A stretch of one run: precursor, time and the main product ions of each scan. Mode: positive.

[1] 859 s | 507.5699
185.1245 (10), 195.0897 (100), 196.0414 (8), 251.0714 (76), 252.1247 (26), 313.2598 (31), 327.2407 (8), 366.3502 (9), 377.2162 (10), 379.1799 (8), 381.0937 (11), 394.0880 (10), 394.3092 (17), 421.3083 (11), 423.0320 (9), 423.7126 (8), 461.2986 (9), 462.5547 (9), 470.2094 (10), 489.1465 (70), 490.3855 (23), 491.2947 (13)

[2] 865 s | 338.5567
111.1520 (8), 121.0798 (11), 123.1555 (5), 135.1075 (10), 137.1518 (5), 149.1466 (12), 153.1819 (4), 163.1494 (10), 177.1191 (5), 191.1435 (8), 205.1401 (4), 207.0692 (4), 219.1488 (6), 221.1792 (6), 226.1341 (6), 254.2833 (5), 261.2142 (5), 282.2614 (4), 303.3090 (100), 304.3228 (24), 321.3096 (97), 322.2797 (25)

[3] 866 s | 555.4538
227.1781 (18), 235.1080 (17), 283.2656 (20), 298.3255 (29), 327.0623 (20), 334.1468 (15), 371.1428 (52), 408.0042 (32), 467.0591 (30), 471.1631 (24), 483.2337 (17), 493.2899 (18), 511.3030 (100), 512.1715 (20), 513.2039 (16), 520.7346 (17), 535.3436 (20), 536.4942 (26), 537.3190 (74), 538.5068 (26), 539.3914 (60), 545.3401 (30)

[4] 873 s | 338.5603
107.1388 (5), 109.0913 (5), 111.1084 (6), 114.1167 (5), 123.1292 (7), 125.1687 (6), 135.1160 (10), 137.0376 (5), 149.0772 (13), 163.1405 (9), 177.1909 (10), 181.1282 (6), 191.1331 (6), 198.1099 (6), 219.1087 (7), 226.1857 (6), 254.2421 (6), 268.2308 (8), 282.1814 (5), 303.2918 (100), 321.2687 (84), 322.2436 (15)

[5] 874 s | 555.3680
235.0460 (24), 298.2525 (22), 313.1576 (27), 327.1444 (43), 371.1375 (21), 379.2106 (85), 380.1356 (37), 388.2407 (21), 407.9009 (23), 408.0784 (21), 423.2079 (25), 427.3047 (46), 492.4644 (19), 493.2784 (27), 511.1768 (100), 512.1787 (21), 513.2898 (82), 536.5352 (30), 537.2950 (74), 538.1760 (21), 538.4749 (28), 539.3195 (55)

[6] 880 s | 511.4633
201.1780 (38), 254.1004 (33), 257.1730 (30), 283.1371 (100), 285.2093 (22), 303.1105 (32), 327.1310 (69), 350.2561 (27), 399.1283 (26), 401.0225 (29), 411.2134 (22), 423.1575 (30), 449.5032 (27), 465.2232 (64), 467.2617 (80), 468.2551 (31), 469.1226 (28), 490.3246 (35), 493.2697 (56), 494.5103 (52), 495.2611 (67), 496.3969 (24)

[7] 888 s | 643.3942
335.2669 (20), 363.1086 (19), 391.2055 (17), 475.1287 (22), 486.2723 (17), 493.2188 (24), 511.3508 (20), 515.2653 (20), 555.2910 (38), 579.2731 (20), 582.2734 (18), 583.3284 (17), 584.3427 (23), 599.3732 (51), 601.2465 (16), 623.5889 (32), 624.3776 (100), 625.3071 (39), 625.4650 (15), 626.4219 (17), 627.1216 (17), 641.4414 (28)

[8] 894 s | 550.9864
271.1021 (4), 296.1497 (4), 298.3304 (100), 340.1156 (4), 343.2578 (5), 392.3054 (4), 393.1447 (9), 425.1556 (8), 449.1402 (4), 465.1433 (12), 466.3010 (5), 467.2258 (6), 489.3379 (7), 505.3779 (4), 508.1834 (4), 527.1476 (4), 531.3818 (7), 532.4386 (6), 533.2462 (40), 534.2275 (8), 535.3295 (56), 541.6873 (4)

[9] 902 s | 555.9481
195.9904 (12), 213.0994 (12), 237.0530 (15), 327.1346 (55), 379.2066 (13), 405.2663 (14), 408.0221 (16), 423.1673 (15), 449.2813 (17), 483.1694 (12), 486.2408 (14), 493.2332 (17), 509.2981 (22), 510.4094 (18), 511.1919 (100), 512.2445 (22), 515.1757 (14), 536.1742 (14), 536.5928 (15), 537.4148 (36), 538.4371 (23), 539.4136 (23)

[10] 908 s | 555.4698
327.1713 (29), 352.0777 (25), 361.0218 (35), 371.1959 (29), 407.9797 (35), 427.3562 (29), 438.2636 (21), 452.9613 (21), 467.0355 (27), 471.2093 (19), 491.4931 (27), 493.2039 (32), 509.3191 (39), 510.3521 (26), 511.3645 (94), 512.2108 (47), 536.4126 (27), 537.2273 (77), 537.4958 (100), 537.8458 (27), 539.0587 (23), 539.4050 (24)

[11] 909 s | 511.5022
256.2828 (23), 283.1571 (94), 327.1688 (33), 361.0838 (16), 379.1548 (22), 396.2795 (36), 399.4291 (24), 401.1053 (22), 405.1494 (18), 423.1018 (23), 443.3224 (17), 449.1165 (19), 464.3995 (16), 465.2621 (24), 466.2487 (25), 467.2001 (100), 468.1534 (28), 492.3461 (42), 493.3184 (66), 494.2439 (18), 495.3392 (45), 509.2789 (19)

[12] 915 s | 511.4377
221.1560 (21), 254.1156 (28), 283.0414 (94), 284.3068 (28), 327.1050 (97), 335.1083 (24), 371.0997 (33), 396.3189 (28), 429.2594 (23), 440.2935 (39), 447.2729 (29), 449.1128 (38), 464.2651 (21), 464.7675 (27), 465.2658 (100), 466.2598 (21), 467.1928 (84), 468.4337 (32), 475.1381 (22), 493.4218 (50), 494.1281 (51), 495.2680 (56)

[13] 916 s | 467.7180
177.1025 (23), 198.9850 (32), 239.0955 (41), 240.1144 (22), 259.0471 (49), 283.0690 (100), 315.1523 (21), 327.1219 (22), 337.1961 (33), 339.1869 (26), 355.0656 (33), 357.0758 (19), 421.1106 (33), 421.3210 (53), 423.1552 (70), 440.2677 (20), 445.2619 (26), 448.5282 (20), 449.1725 (18), 449.4669 (32), 450.2513 (22), 451.2499 (58)

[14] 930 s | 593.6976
239.2301 (1), 313.1023 (100), 314.1678 (14), 315.1617 (2), 331.1104 (2), 375.1657 (2), 387.2047 (1), 436.9850 (1), 437.2115 (1), 448.1161 (1), 469.1805 (4), 478.4279 (1), 490.1735 (1), 509.2705 (7), 510.2916 (1), 532.9282 (2), 533.2319 (1), 548.2889 (2), 561.3516 (1), 577.2067 (21), 578.2972 (5)

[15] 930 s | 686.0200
375.2005 (17), 404.9908 (23), 405.2727 (92), 417.2415 (31), 435.2721 (19), 444.2719 (25), 511.3035 (23), 515.3334 (83), 586.2408 (33), 598.1981 (25), 599.2097 (100), 599.4333 (27), 600.1887 (18), 600.4209 (43), 612.1839 (29), 641.4280 (26), 643.1568 (30), 655.3360 (32), 666.3969 (24), 667.5220 (52), 669.4228 (35), 683.3478 (35)

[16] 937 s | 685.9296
302.9906 (13), 348.1497 (13), 417.1157 (13), 429.9282 (13), 474.3346 (16), 493.2415 (15), 513.3478 (16), 515.3508 (44), 552.3030 (14), 555.2505 (19), 565.3357 (13), 573.2098 (17), 581.2831 (25), 599.2114 (100), 600.2046 (23), 612.4591 (15), 640.2747 (14), 641.2410 (13), 643.1492 (42), 663.0222 (23), 663.4310 (15), 683.3724 (31)

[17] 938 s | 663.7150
440.0791 (2), 490.5065 (1), 495.2973 (25), 496.2047 (23), 497.1844 (4), 497.3384 (2), 512.2239 (2), 543.3744 (1), 549.3367 (1), 550.2897 (1), 551.3186 (92), 551.8148 (3), 552.2745 (39), 552.9651 (2), 553.3082 (6), 607.3103 (100), 607.5282 (10), 608.2938 (33), 609.3909 (3), 619.4575 (2)

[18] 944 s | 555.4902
199.2083 (26), 236.0705 (15), 313.1387 (100), 315.0391 (18), 327.1739 (47), 328.0844 (17), 345.1512 (20), 371.1463 (30), 371.3681 (24), 379.1521 (24), 408.0512 (81), 409.0117 (21), 493.2756 (18), 494.2317 (23), 509.4028 (23), 511.1948 (80), 512.2879 (35), 526.5192 (30), 536.5737 (24), 537.1639 (51), 538.3571 (17), 539.4125 (21)

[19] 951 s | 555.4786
259.0715 (26), 283.0843 (29), 307.1157 (26), 313.0388 (53), 317.0691 (40), 326.8814 (24), 361.1057 (24), 371.1572 (29), 385.0839 (30), 407.9424 (36), 409.0446 (45), 449.1946 (44), 509.3346 (24), 511.2623 (100), 512.1984 (53), 519.2718 (23), 528.2975 (50), 537.0336 (28), 537.3361 (46), 538.2878 (42), 539.3427 (55), 540.0414 (28)

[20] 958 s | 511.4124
256.2568 (30), 282.9980 (50), 283.1337 (23), 317.0818 (22), 326.8134 (26), 327.1357 (100), 343.2029 (28), 407.2681 (36), 411.1031 (20), 449.0717 (23), 450.1976 (25), 464.0857 (39), 465.3052 (30), 466.3997 (40), 467.2276 (71), 469.2200 (29), 471.2222 (26), 489.8973 (22), 493.0993 (27), 493.3419 (29), 494.9881 (25), 495.3539 (59)

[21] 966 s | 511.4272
177.0460 (33), 242.9893 (18), 250.2748 (12), 258.9285 (17), 261.0889 (15), 270.8270 (16), 283.1600 (100), 284.1764 (15), 303.0226 (34), 312.2064 (12), 327.1168 (61), 389.2142 (17), 405.0675 (23), 429.4419 (19), 449.2947 (12), 465.2910 (46), 467.2005 (29), 490.8662 (13), 492.4116 (17), 493.2979 (30), 494.0678 (11), 495.3225 (35)

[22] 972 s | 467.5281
161.1035 (23), 198.9064 (27), 215.0478 (19), 239.0831 (100), 259.0610 (67), 283.1266 (82), 297.0673 (19), 299.0305 (19), 311.0767 (32), 335.1264 (30), 337.1425 (19), 355.0458 (41), 400.2408 (26), 421.0838 (87), 421.3548 (65), 422.2698 (51), 423.1284 (29), 449.3497 (21), 451.2191 (73), 451.4664 (20), 453.3473 (22), 463.1985 (25)

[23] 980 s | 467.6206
173.0670 (26), 188.9477 (28), 217.1071 (40), 239.1362 (98), 259.1035 (100), 283.1987 (65), 284.1199 (33), 299.2044 (33), 311.0118 (24), 335.1308 (37), 337.0668 (43), 355.1387 (43), 405.2379 (24), 407.2463 (34), 420.9553 (31), 421.2478 (74), 421.4219 (52), 423.1166 (49), 449.2230 (52), 449.4975 (25), 450.2903 (75), 451.2405 (79)

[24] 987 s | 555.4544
313.2014 (13), 327.1052 (32), 335.1782 (11), 347.0330 (23), 349.0351 (12), 361.1263 (14), 371.2197 (17), 408.0121 (58), 423.1167 (11), 449.3000 (20), 450.0218 (11), 467.0925 (13), 493.1508 (11), 496.3036 (13), 508.3333 (18), 511.1804 (100), 512.1933 (31), 535.1473 (13), 535.5701 (11), 536.4374 (17), 537.2452 (31), 539.4144 (15)

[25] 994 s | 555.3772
237.1155 (31), 239.1474 (35), 270.1156 (35), 287.0851 (25), 299.0866 (38), 327.1799 (89), 332.0225 (24), 352.7957 (23), 371.1132 (36), 407.9698 (100), 424.7122 (31), 448.1467 (23), 463.0845 (23), 466.1958 (26), 508.4285 (41), 511.3231 (68), 536.4193 (24), 537.3315 (69), 538.8121 (53), 539.2910 (37), 539.4518 (26), 553.4238 (53)

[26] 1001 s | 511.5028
177.0032 (28), 195.0491 (13), 256.3001 (19), 283.1320 (100), 284.1039 (12), 302.9924 (15), 327.1359 (57), 341.3971 (15), 345.1782 (25), 421.3817 (13), 423.1500 (17), 442.0121 (13), 443.2261 (12), 454.2734 (18), 465.3484 (31), 467.1472 (87), 468.2642 (22), 493.1433 (28), 494.4160 (12), 495.2489 (27), 496.2592 (17), 502.3041 (15)

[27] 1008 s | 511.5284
171.1284 (16), 239.1070 (30), 272.2322 (19), 283.1213 (100), 303.2228 (38), 309.1799 (18), 327.1828 (62), 340.0545 (16), 342.3706 (20), 384.8656 (15), 415.3345 (20), 423.2311 (15), 431.3031 (18), 439.1939 (21), 449.1486 (15), 467.1343 (63), 468.2218 (46), 480.3608 (36), 493.2173 (35), 494.2781 (42), 495.2913 (68), 509.2944 (21)

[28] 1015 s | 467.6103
135.0107 (28), 195.0253 (29), 239.1056 (79), 259.0980 (83), 283.1385 (86), 335.0877 (53), 337.1398 (51), 339.2201 (29), 354.9783 (60), 355.8841 (27), 368.2663 (29), 392.2616 (29), 409.3009 (54), 421.2346 (54), 422.1722 (49), 423.1435 (100), 424.2786 (48), 448.4219 (34), 449.3487 (79), 451.2850 (81), 452.3119 (34), 465.5467 (31)

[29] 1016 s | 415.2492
116.0683 (23), 171.0706 (5), 172.0940 (100), 173.1444 (9), 208.0869 (7), 210.0878 (5), 229.9061 (40), 230.8442 (6), 231.8931 (14), 259.0110 (10), 261.1256 (11), 263.1213 (8), 285.9180 (15), 287.0968 (10), 287.9765 (6), 301.1160 (14), 315.0116 (5), 339.0948 (7), 352.1528 (6), 395.3518 (5), 396.4436 (8), 397.1830 (8)

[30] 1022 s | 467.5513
171.0334 (17), 198.9493 (20), 215.1900 (18), 239.0915 (100), 242.0859 (17), 259.0079 (42), 283.0620 (51), 328.1246 (22), 337.1575 (34), 345.0814 (27), 354.9697 (31), 385.6783 (17), 405.2365 (19), 409.3362 (20), 421.2699 (65), 422.3712 (35), 423.2368 (53), 445.7613 (21), 448.3234 (37), 449.1391 (18), 451.0740 (25), 451.3526 (33)

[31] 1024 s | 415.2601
116.0528 (23), 128.1416 (38), 172.0806 (100), 173.1346 (9), 229.9070 (55), 230.8580 (8), 231.0540 (5), 231.9448 (17), 245.0138 (5), 258.9589 (10), 261.0563 (16), 263.0824 (10), 283.2557 (7), 285.9714 (12), 287.0004 (9), 299.9247 (6), 301.0694 (8), 327.0535 (8), 338.9714 (13), 369.1971 (6), 396.1263 (7), 413.2807 (6)

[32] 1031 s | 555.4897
193.0531 (22), 257.2433 (19), 259.0215 (24), 327.2054 (56), 347.1117 (31), 351.9336 (33), 371.1129 (42), 408.0389 (92), 423.2094 (19), 449.1444 (50), 451.3272 (17), 467.2119 (26), 468.2417 (32), 476.2407 (23), 483.3040 (19), 507.3993 (22), 510.2898 (21), 511.2140 (100), 512.1635 (36), 537.1478 (20), 537.3820 (27), 539.2774 (20)

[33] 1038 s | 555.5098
215.0844 (14), 257.0849 (19), 317.9352 (14), 349.0786 (17), 367.1077 (14), 371.2155 (37), 405.2668 (25), 408.0077 (65), 409.1604 (21), 411.3343 (15), 493.1320 (19), 494.2758 (14), 509.2166 (21), 510.2225 (13), 511.2124 (99), 512.2197 (23), 521.4789 (13), 537.2944 (45), 538.5323 (32), 539.2703 (23), 551.2524 (100), 553.1865 (17)

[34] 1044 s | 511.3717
171.0537 (20), 259.1559 (21), 283.2256 (56), 284.1677 (47), 284.3468 (24), 297.2085 (20), 303.0698 (61), 305.0217 (24), 327.1093 (86), 341.1508 (29), 361.2387 (43), 425.8658 (18), 437.3734 (46), 441.9968 (22), 443.1600 (23), 465.2008 (50), 466.3244 (44), 467.2377 (100), 492.4655 (18), 493.3034 (38), 495.2403 (78), 496.0849 (23)

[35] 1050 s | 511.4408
249.0764 (15), 259.1606 (16), 283.1010 (100), 303.0656 (27), 304.9280 (13), 327.0914 (52), 328.3030 (21), 365.1903 (16), 368.7718 (15), 375.1214 (18), 405.1156 (19), 449.2950 (29), 464.9849 (19), 465.3892 (64), 467.1801 (71), 492.2951 (17), 493.2989 (38), 493.4940 (16), 494.2532 (50), 494.9279 (14), 495.1812 (40), 495.3376 (38)

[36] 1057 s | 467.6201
189.1681 (50), 203.0557 (50), 215.1150 (60), 227.2269 (42), 239.0524 (95), 241.0710 (39), 259.0534 (63), 283.1212 (57), 316.1522 (44), 327.2439 (88), 335.0890 (41), 337.1307 (53), 355.0089 (82), 399.2567 (65), 407.3686 (44), 420.2712 (44), 421.2972 (100), 423.2441 (46), 432.2587 (40), 448.9922 (39), 449.3041 (47), 451.3530 (65)

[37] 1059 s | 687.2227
268.9687 (10), 355.0170 (27), 356.0482 (25), 357.0128 (19), 358.9806 (11), 360.0102 (7), 361.0004 (8), 429.0213 (96), 429.9998 (100), 431.0157 (76), 431.9906 (19), 432.8748 (5), 511.2443 (6), 515.2855 (5), 599.2096 (10), 600.2770 (15), 601.1987 (6), 643.2668 (16), 644.3199 (5), 681.6613 (6), 682.4448 (5), 683.3427 (8)

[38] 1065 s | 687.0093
269.0167 (5), 270.9791 (5), 284.9398 (6), 325.9536 (3), 355.0556 (21), 356.0293 (10), 356.9618 (12), 358.9044 (6), 359.9439 (8), 360.9459 (9), 361.2665 (4), 363.0075 (4), 371.7892 (4), 429.0528 (68), 429.9979 (100), 431.0131 (66), 432.0197 (15), 581.1621 (3), 599.2265 (6), 600.2943 (11), 643.2582 (6), 667.2531 (4)

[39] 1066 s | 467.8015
213.0042 (42), 215.1473 (52), 239.2381 (45), 279.1855 (31), 283.0782 (41), 335.1414 (59), 337.1137 (62), 339.1971 (100), 341.1229 (45), 348.2336 (31), 355.0873 (39), 363.6709 (37), 369.1838 (33), 385.2012 (29), 405.2182 (46), 405.7005 (48), 420.8826 (30), 421.3535 (40), 423.1945 (48), 445.2362 (41), 445.7590 (33), 463.3439 (32)

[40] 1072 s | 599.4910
233.1167 (24), 313.0500 (52), 313.1791 (20), 314.2435 (49), 361.3688 (20), 405.3342 (23), 433.2717 (24), 467.1800 (38), 493.2403 (44), 511.2181 (46), 516.4297 (22), 537.2396 (20), 545.4824 (24), 553.8987 (35), 555.1627 (100), 555.4047 (23), 556.2418 (25), 557.1423 (19), 567.3972 (20), 579.2638 (26), 580.0872 (26), 582.6182 (29)

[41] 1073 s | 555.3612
345.1158 (19), 379.7790 (26), 400.3968 (16), 405.0534 (15), 408.0038 (28), 449.4934 (23), 467.2281 (38), 470.2235 (22), 475.1523 (21), 482.5235 (15), 509.3586 (28), 510.4099 (20), 511.2300 (100), 512.1485 (19), 512.3273 (22), 532.4607 (15), 532.9374 (27), 535.4562 (24), 536.4885 (58), 536.9437 (18), 553.1094 (31), 553.5024 (20)

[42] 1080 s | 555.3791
215.1748 (16), 222.0610 (15), 371.1525 (17), 452.4365 (17), 470.0532 (20), 471.2415 (26), 493.2090 (24), 502.6878 (15), 508.1358 (16), 511.1615 (100), 511.6648 (17), 512.6085 (14), 522.6947 (14), 523.2686 (15), 532.6554 (16), 533.4696 (30), 536.2377 (27), 536.5047 (15), 536.9290 (21), 537.9597 (15), 539.4593 (22), 546.0282 (23)

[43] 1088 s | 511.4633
220.9643 (55), 245.1172 (43), 311.1920 (52), 371.2237 (93), 412.0313 (87), 418.3437 (45), 426.3044 (46), 449.1968 (75), 465.1058 (46), 467.1823 (71), 468.1505 (65), 469.1977 (63), 485.4881 (74), 488.4119 (65), 492.0539 (44), 492.2531 (63), 492.6860 (43), 493.1936 (76), 494.7923 (63), 495.2603 (100), 497.0848 (47), 507.0223 (80)

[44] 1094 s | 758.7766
363.1191 (31), 397.3659 (35), 432.1470 (27), 479.1338 (30), 601.6801 (28), 664.3315 (77), 665.3395 (100), 695.5345 (35), 697.2595 (43), 709.4928 (40), 710.4575 (47), 711.0143 (34), 712.4459 (58), 721.0747 (39), 724.2408 (31), 738.3943 (34), 738.6599 (30), 739.1418 (65), 740.2600 (42), 741.5165 (31), 742.8444 (28), 747.3038 (54)

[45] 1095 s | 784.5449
402.2093 (38), 443.3088 (42), 635.2464 (38), 648.2405 (51), 710.9507 (46), 729.1472 (56), 732.8344 (47), 737.3093 (61), 738.3727 (54), 738.9111 (37), 739.1680 (39), 741.2003 (44), 741.9482 (48), 743.7224 (56), 744.5157 (38), 760.4574 (100), 765.2027 (58), 766.3527 (37), 773.8568 (40), 775.9890 (40), 778.6158 (58), 782.4874 (98)

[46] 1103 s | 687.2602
331.2469 (18), 355.0697 (24), 429.0091 (78), 430.0562 (100), 431.0643 (55), 445.0230 (18), 537.2556 (18), 581.2407 (24), 600.2379 (18), 635.2427 (32), 642.2657 (19), 643.2271 (89), 643.4268 (27), 644.2679 (29), 644.8967 (21), 663.9584 (18), 667.2364 (20), 667.5447 (49), 668.3429 (22), 668.5795 (16), 669.3966 (44), 685.2867 (34)

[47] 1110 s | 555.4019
433.2051 (62), 449.2359 (29), 454.9584 (26), 455.2335 (69), 467.1246 (24), 492.8082 (29), 493.3385 (39), 494.2301 (28), 495.3861 (26), 496.0764 (27), 502.4075 (29), 508.8614 (32), 509.9582 (23), 511.2448 (100), 512.8619 (24), 515.7514 (22), 527.2800 (22), 529.6121 (21), 533.9673 (33), 534.2572 (34), 535.6882 (24), 546.6885 (26)

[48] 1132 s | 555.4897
293.9599 (20), 362.7723 (22), 375.8946 (27), 405.1758 (27), 449.2717 (42), 455.3145 (66), 463.2722 (20), 467.2698 (38), 479.8216 (29), 492.1403 (22), 496.0583 (21), 505.2718 (37), 509.8459 (22), 511.1342 (100), 511.3553 (30), 515.9282 (32), 523.6409 (24), 530.8081 (22), 537.1881 (43), 537.4677 (27), 537.9893 (24), 544.5400 (21)

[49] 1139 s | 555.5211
405.2039 (24), 423.1767 (31), 456.2337 (16), 490.9978 (16), 491.3001 (17), 493.0586 (18), 495.9925 (20), 497.1254 (17), 502.0534 (31), 509.1513 (19), 509.7869 (29), 510.0169 (15), 510.7917 (26), 511.2095 (100), 511.7816 (23), 514.7576 (20), 518.7139 (16), 525.3037 (93), 529.2095 (20), 531.4620 (17), 533.3958 (25), 537.2441 (44)

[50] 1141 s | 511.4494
345.2615 (30), 405.1150 (25), 423.2207 (49), 434.7052 (29), 446.0408 (35), 448.1495 (30), 449.2841 (29), 452.0183 (30), 467.2642 (100), 468.2555 (27), 468.5568 (35), 483.8384 (39), 484.3512 (29), 487.1292 (28), 489.3102 (28), 491.1038 (34), 492.0445 (42), 493.2477 (60), 494.0398 (60), 494.4227 (28), 499.0454 (25), 505.7256 (45)

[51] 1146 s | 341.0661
109.1390 (64), 123.0913 (43), 127.1469 (28), 135.1157 (39), 149.0296 (39), 153.0220 (24), 189.1157 (30), 210.0217 (24), 227.2715 (26), 229.0217 (32), 261.1781 (29), 264.7719 (26), 265.1776 (100), 266.8355 (34), 279.1530 (24), 283.0690 (51), 285.1558 (86), 295.8297 (31), 312.7557 (42), 325.8369 (44), 331.1469 (25), 339.1791 (27)

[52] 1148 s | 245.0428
117.0529 (10), 119.0224 (6), 120.0833 (94), 131.0452 (24), 133.0841 (9), 153.9593 (16), 161.1781 (9), 163.0298 (10), 173.0027 (26), 175.0842 (6), 184.1469 (6), 186.1203 (25), 187.1458 (7), 199.0263 (48), 203.8651 (5), 209.1788 (21), 215.0167 (12), 217.1294 (100), 225.0848 (9), 227.0889 (15), 229.2092 (5), 230.9906 (10)

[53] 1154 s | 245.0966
111.9888 (11), 120.0270 (100), 125.1471 (9), 149.0844 (14), 161.1467 (23), 171.0214 (12), 172.8970 (17), 179.0219 (7), 185.1156 (11), 186.1772 (11), 197.1153 (14), 199.0783 (39), 199.8342 (11), 200.1407 (10), 201.1466 (14), 203.9959 (10), 215.1439 (22), 217.0667 (84), 221.9247 (10), 227.0633 (50), 229.0651 (19), 234.0219 (11)

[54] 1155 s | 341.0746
111.1336 (79), 139.0145 (22), 190.8967 (29), 203.1747 (59), 217.0219 (36), 219.7719 (43), 247.0841 (25), 254.0085 (23), 255.1787 (33), 269.1779 (71), 277.1782 (29), 293.8343 (33), 294.8217 (46), 295.7094 (27), 296.9742 (100), 311.2408 (25), 311.7741 (25), 312.1830 (46), 321.0186 (27), 323.3353 (31), 325.2051 (28), 333.2097 (23)

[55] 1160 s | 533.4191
177.0965 (100), 215.0468 (51), 221.1057 (52), 239.0277 (81), 265.1122 (50), 283.0154 (77), 383.0532 (84), 401.1468 (60), 427.1778 (51), 445.2921 (60), 448.3281 (75), 471.1715 (47), 488.5262 (45), 489.1299 (44), 490.2774 (56), 492.0537 (52), 503.4908 (58), 504.3053 (45), 506.1158 (63), 515.3022 (45), 516.0233 (52), 531.2095 (48)

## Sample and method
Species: Fungi
Instrument: amaZon X
Preparation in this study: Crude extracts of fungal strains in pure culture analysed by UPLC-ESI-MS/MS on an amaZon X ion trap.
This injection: material: crude extract of pure fungal culture; setting: root endosphere isolate; method: UPLC-ESI-MS/MS, amaZon X
Title: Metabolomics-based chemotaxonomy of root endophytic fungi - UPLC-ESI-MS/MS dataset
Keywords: Endophytes, Fungi
